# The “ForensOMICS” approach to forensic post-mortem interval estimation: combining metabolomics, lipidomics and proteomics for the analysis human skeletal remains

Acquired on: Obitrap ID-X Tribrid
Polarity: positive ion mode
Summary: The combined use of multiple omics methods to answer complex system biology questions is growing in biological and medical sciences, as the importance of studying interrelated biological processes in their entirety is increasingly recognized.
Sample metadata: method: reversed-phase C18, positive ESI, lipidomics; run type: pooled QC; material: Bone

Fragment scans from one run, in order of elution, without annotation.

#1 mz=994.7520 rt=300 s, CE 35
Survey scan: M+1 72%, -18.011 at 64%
[101.0361,0.27]  [105.0696,0.49]  [109.1008,0.75]  [121.1006,0.47]  [124.9925,0.38]  [127.0277,0.35]  [151.0683,0.45]  [259.2053,0.51]  [293.2108,1.00]  [311.2579,0.54]  [515.7184,0.53]  [666.0255,0.57]  [685.1821,0.56]  [697.4929,0.55]  [772.7155,0.60]  [915.9838,0.51]  [994.7419,0.80]

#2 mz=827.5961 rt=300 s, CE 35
[100.0996,0.06]  [115.0341,0.06]  [145.1789,0.08]  [184.0729,0.52]  [211.8764,0.08]  [473.7495,0.10]  [485.8447,0.11]  [545.3431,0.09]  [556.1529,0.11]  [626.0160,0.10]  [827.5987,1.00]

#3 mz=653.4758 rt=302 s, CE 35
[86.0974,0.05]  [89.0593,0.10]  [100.9905,0.05]  [131.1415,0.05]  [133.1732,0.06]  [154.8835,0.06]  [265.2992,0.05]  [317.2086,0.09]  [371.9020,0.06]  [466.5583,0.06]  [653.4744,1.00]

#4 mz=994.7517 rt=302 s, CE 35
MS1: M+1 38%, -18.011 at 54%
[107.0853,0.39]  [109.1008,0.36]  [116.9147,0.38]  [121.1009,0.43]  [188.8616,0.46]  [219.0535,0.51]  [233.2352,0.52]  [277.2156,0.51]  [293.2095,0.61]  [316.0264,0.60]  [319.2379,0.48]  [337.2744,0.47]  [352.8288,0.46]  [512.0538,0.53]  [846.7815,0.75]  [994.7383,1.00]

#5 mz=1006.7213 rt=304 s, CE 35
[105.0090,0.37]  [124.1432,0.44]  [148.1380,0.54]  [176.1901,0.65]  [274.7292,0.62]  [277.2150,1.00]  [309.6957,0.58]  [376.7388,0.65]  [422.7017,0.67]  [466.9268,0.68]  [512.1600,0.70]  [542.2914,0.79]  [880.1072,0.67]

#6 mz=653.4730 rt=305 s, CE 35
[87.0857,0.04]  [89.0593,0.05]  [94.1192,0.03]  [102.1227,0.03]  [133.0854,0.06]  [227.1576,0.04]  [229.9832,0.04]  [317.2088,0.09]  [320.3617,0.04]  [356.3273,0.04]  [538.8527,0.04]  [539.1123,0.04]  [590.4860,0.06]  [653.4739,1.00]

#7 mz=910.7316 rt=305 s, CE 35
[95.0850,0.46]  [96.8544,0.42]  [105.0155,0.50]  [105.0699,0.62]  [133.0616,0.63]  [157.8810,0.57]  [170.0798,0.71]  [177.1122,1.00]  [190.9578,0.64]  [191.9935,0.65]  [192.0033,0.67]  [238.8856,0.68]  [344.2405,0.80]  [437.6760,0.77]  [481.0328,0.84]  [849.7338,0.80]  [886.3298,0.98]

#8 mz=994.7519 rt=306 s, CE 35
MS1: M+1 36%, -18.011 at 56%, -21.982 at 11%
[109.1010,0.36]  [121.1011,0.36]  [151.1485,0.35]  [159.1162,0.43]  [167.7891,0.33]  [208.8523,0.42]  [232.8561,0.37]  [286.1030,0.35]  [293.2086,0.51]  [385.8267,0.38]  [580.0341,0.49]  [786.4684,0.37]  [788.2014,0.47]  [794.0522,0.39]  [994.7529,1.00]

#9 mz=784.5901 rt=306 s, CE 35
[95.0852,0.75]  [97.1006,0.39]  [180.8168,0.73]  [196.9823,0.70]  [257.8726,0.66]  [448.0372,0.77]  [509.6985,0.67]  [523.5345,0.73]  [545.4549,1.00]  [575.3418,0.84]

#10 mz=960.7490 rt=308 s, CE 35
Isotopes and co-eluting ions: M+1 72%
[98.0619,0.25]  [104.0899,0.27]  [109.1009,0.35]  [242.8606,0.45]  [277.2157,0.56]  [293.2097,0.52]  [345.1504,0.50]  [457.7431,0.53]  [509.4312,0.54]  [552.2806,0.53]  [629.4749,1.00]  [645.4714,0.55]  [704.4751,0.54]  [875.0023,0.53]

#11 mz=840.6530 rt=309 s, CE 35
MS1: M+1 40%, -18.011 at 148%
[95.0850,0.36]  [109.1008,0.56]  [125.0956,0.44]  [167.1057,0.45]  [176.0900,0.47]  [186.0101,0.49]  [216.0941,0.46]  [227.2010,0.64]  [267.9639,0.60]  [281.9431,0.64]  [509.3824,1.00]  [525.3790,0.63]  [544.9481,0.65]  [591.4944,0.63]  [751.8635,0.60]  [780.2224,0.60]  [787.6144,0.80]

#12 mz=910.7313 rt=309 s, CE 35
[95.0852,0.49]  [117.0905,0.42]  [131.0747,0.44]  [133.0857,1.00]  [177.1122,0.60]  [223.9176,0.50]  [256.1477,0.56]  [378.4044,0.61]  [476.1904,0.78]

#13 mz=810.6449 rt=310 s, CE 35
[93.0696,0.72]  [95.0853,0.47]  [125.0955,0.43]  [135.1165,0.49]  [162.0700,0.56]  [184.0730,0.59]  [202.9984,0.56]  [208.1791,0.58]  [247.2059,0.62]  [275.1994,0.60]  [320.2718,0.62]  [381.6805,0.59]  [388.9319,0.59]  [519.3284,0.84]  [537.3427,0.89]  [611.7744,0.62]  [748.7892,0.72]  [810.6432,1.00]

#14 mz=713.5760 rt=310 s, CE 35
[81.0701,0.25]  [89.0598,0.39]  [133.0861,0.53]  [285.0453,0.26]  [295.7775,0.27]  [383.3337,1.00]  [635.3750,0.27]

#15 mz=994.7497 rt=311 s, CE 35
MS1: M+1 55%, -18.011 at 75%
[119.0854,0.23]  [119.0910,0.20]  [133.0858,0.19]  [211.1916,0.22]  [243.2106,0.22]  [293.2117,0.32]  [368.2716,0.21]  [521.6803,0.24]  [609.4125,0.27]  [994.7512,1.00]

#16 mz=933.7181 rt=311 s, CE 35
[104.1124,0.51]  [161.8333,0.71]  [282.7521,0.83]  [310.9008,0.86]  [598.9967,0.90]  [817.6013,0.88]  [872.2457,1.00]

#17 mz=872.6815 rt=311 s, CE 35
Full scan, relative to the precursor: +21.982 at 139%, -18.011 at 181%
[95.0851,0.48]  [100.0862,0.40]  [185.8920,0.57]  [195.0951,0.78]  [343.3916,0.70]  [467.3709,1.00]  [500.2688,0.81]  [637.4720,0.84]

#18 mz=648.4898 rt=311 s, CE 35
[109.8529,0.47]  [117.9207,0.44]  [156.9468,0.53]  [160.8539,0.47]  [166.0549,0.49]  [209.1758,0.48]  [210.9456,0.48]  [321.9493,0.48]  [350.1590,0.49]  [613.4796,1.00]  [648.4857,0.85]

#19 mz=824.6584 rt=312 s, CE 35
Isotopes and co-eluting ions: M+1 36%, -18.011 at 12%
[95.0852,0.34]  [109.1007,0.27]  [133.9946,0.28]  [138.1723,0.30]  [164.9451,0.32]  [227.1277,0.49]  [271.2858,0.33]  [277.2162,0.49]  [313.7448,0.43]  [314.8853,0.33]  [319.1559,0.38]  [467.3720,0.57]  [493.3901,0.55]  [505.3528,0.38]  [571.9409,0.39]  [600.9374,0.38]  [743.5826,0.46]  [824.6609,1.00]

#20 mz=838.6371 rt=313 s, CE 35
[95.0851,0.61]  [97.1007,0.41]  [106.0221,0.40]  [109.1008,0.50]  [131.0850,0.49]  [137.0116,0.50]  [165.1276,0.50]  [203.9737,0.59]  [227.1269,1.00]  [277.2152,0.85]  [293.8278,0.67]  [338.2834,0.67]  [452.2191,0.64]  [509.3833,0.62]  [573.4850,0.76]

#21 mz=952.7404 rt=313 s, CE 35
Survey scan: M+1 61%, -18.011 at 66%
[192.2134,0.19]  [233.1763,0.23]  [277.2140,0.23]  [282.7674,0.20]  [293.2104,1.00]  [352.8852,0.19]  [355.9735,0.19]  [381.7624,0.20]  [460.5246,0.23]  [467.3738,0.31]  [521.3462,0.61]  [538.3832,0.25]  [561.3763,0.40]  [589.4814,0.34]  [605.4754,0.60]  [608.3849,0.20]  [643.4553,0.40]  [765.2076,0.23]

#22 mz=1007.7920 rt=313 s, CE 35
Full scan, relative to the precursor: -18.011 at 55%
[111.0155,0.44]  [170.9560,0.66]  [268.0530,0.76]  [277.0682,0.75]  [480.1883,0.87]  [492.3741,0.78]  [506.6743,0.82]  [538.5962,0.73]  [559.3245,1.00]

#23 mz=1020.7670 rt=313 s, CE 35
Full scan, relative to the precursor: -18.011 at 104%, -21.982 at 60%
[101.9131,0.14]  [103.0201,0.12]  [109.0408,0.12]  [119.0853,0.14]  [137.9750,0.20]  [166.1320,0.17]  [195.8073,0.21]  [205.9844,0.20]  [227.1546,0.20]  [240.8394,0.19]  [415.9584,0.23]  [477.3658,0.25]  [499.7358,0.22]  [526.9312,0.22]  [553.0878,0.22]  [696.9910,0.22]  [1020.7741,1.00]

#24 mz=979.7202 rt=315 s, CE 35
[97.0000,0.10]  [109.0272,0.10]  [112.0752,0.19]  [115.1268,0.11]  [136.1681,0.14]  [147.8087,0.16]  [242.9872,0.16]  [279.1445,0.17]  [293.2106,0.53]  [294.2140,0.32]  [540.3143,0.34]  [558.3236,1.00]  [561.3762,0.19]  [562.3763,0.23]  [592.7986,0.17]  [600.5153,0.21]  [631.4911,0.29]  [632.4952,0.47]

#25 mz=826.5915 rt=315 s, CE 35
[109.1008,0.20]  [124.9994,0.11]  [141.0740,0.10]  [147.1740,0.11]  [151.0685,0.10]  [152.0236,0.10]  [168.1199,0.10]  [178.8172,0.10]  [184.0729,0.95]  [235.1677,0.11]  [381.9251,0.14]  [497.2965,0.13]  [513.3776,0.18]  [535.3615,0.21]  [740.6586,0.14]  [808.4341,0.14]  [808.5848,0.19]  [826.5875,1.00]

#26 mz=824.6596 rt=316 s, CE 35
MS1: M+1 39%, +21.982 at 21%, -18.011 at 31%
[91.8797,0.24]  [95.0853,0.42]  [109.1007,0.35]  [112.8540,0.29]  [144.8613,0.41]  [223.1791,0.49]  [231.2899,0.48]  [277.2160,0.74]  [344.8204,0.49]  [357.3987,0.46]  [505.3491,0.64]  [507.3676,0.61]  [575.0399,0.61]  [583.3953,0.48]  [643.3857,0.46]  [761.3231,0.48]  [790.2217,0.49]  [824.6643,1.00]

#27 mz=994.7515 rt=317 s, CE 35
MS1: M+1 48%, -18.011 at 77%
[101.9883,0.32]  [107.0850,0.30]  [109.1012,0.36]  [115.0876,0.29]  [125.0956,0.40]  [148.0668,0.42]  [216.1571,0.42]  [293.2106,1.00]  [320.2503,0.50]  [708.2545,0.60]

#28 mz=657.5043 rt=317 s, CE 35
[89.0593,0.19]  [133.0855,0.17]  [149.1715,0.08]  [184.0728,0.21]  [269.0832,0.09]  [288.2637,0.10]  [433.9993,0.09]  [657.5062,1.00]

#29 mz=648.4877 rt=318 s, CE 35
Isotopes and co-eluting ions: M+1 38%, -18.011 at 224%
[90.9316,0.15]  [104.1130,0.16]  [125.9472,0.16]  [159.8927,0.16]  [306.1622,0.17]  [488.7468,0.16]  [560.3995,1.00]  [573.7662,0.17]  [606.0546,0.18]  [648.4855,0.68]

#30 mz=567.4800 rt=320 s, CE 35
[89.0596,0.96]  [153.9646,0.85]  [157.0872,0.77]  [332.8878,1.00]
